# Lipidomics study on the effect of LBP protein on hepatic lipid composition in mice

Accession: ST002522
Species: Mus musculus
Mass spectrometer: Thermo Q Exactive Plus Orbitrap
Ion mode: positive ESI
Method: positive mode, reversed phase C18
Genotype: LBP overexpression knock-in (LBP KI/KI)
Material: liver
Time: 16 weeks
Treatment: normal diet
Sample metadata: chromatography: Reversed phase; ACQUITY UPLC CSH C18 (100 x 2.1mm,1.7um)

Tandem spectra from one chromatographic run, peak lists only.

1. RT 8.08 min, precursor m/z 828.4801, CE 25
828.4715   182
741.4475   999
645.4862   100
485.2067   117
437.2065   69
184.0741   64

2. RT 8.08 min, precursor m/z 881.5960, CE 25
621.4884   112
607.5668   55
599.5081   61
579.5365   115
576.5092   999
575.5064   272
313.2746   41
288.9962   68
287.9946   94
286.9913   340
283.0198   343
184.0741   129
95.0863   67
81.0706   46

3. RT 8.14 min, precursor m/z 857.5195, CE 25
857.5168   106
575.5065   90
283.0201   444
185.0778   80
184.0742   999
86.0974   66

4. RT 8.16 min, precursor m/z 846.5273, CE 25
778.5392   999
719.4654   502
595.4724   639
573.4897   142
146.9825   324
86.0974   124

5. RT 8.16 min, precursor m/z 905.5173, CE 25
905.5168   891
305.0028   61
286.9915   999

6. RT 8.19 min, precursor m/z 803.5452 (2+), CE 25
828.5546   250
803.5417   858
778.5388   265
769.4813   178
744.4694   600
743.4662   52
719.4648   170
645.4885   291
620.4760   999
619.4715   149
598.4955   77
595.4723   201
573.4918   49
184.0747   74
146.9824   413
86.0974   227

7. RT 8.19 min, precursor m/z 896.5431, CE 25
828.5547   785
769.4815   504
645.4884   999
623.5085   71
146.9825   246
86.0974   136

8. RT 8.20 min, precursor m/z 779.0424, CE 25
719.4651   544
595.4719   999
573.4900   267
465.2399   42
146.9824   727
86.0974   218

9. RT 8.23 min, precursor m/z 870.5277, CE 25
802.5389   918
743.4653   583
619.4726   999
597.4910   80
146.9824   227
86.0974   141

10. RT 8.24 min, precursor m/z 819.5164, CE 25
760.4427   124
185.0778   120
184.0742   999
162.9565   78
86.0974   88

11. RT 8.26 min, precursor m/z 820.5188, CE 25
820.5195   101
761.4430   224
186.0790   59
185.0775   183
184.0743   999
164.9549   40
162.9567   107
86.0974   123

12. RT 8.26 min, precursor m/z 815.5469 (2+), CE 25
828.5558   242
802.5387   227
782.4661   41
769.4763   140
756.5659   237
743.4586   185
645.4880   288
639.4898   50
626.5234   45
619.4694   237
184.0742   999
146.9822   112
86.0974   100
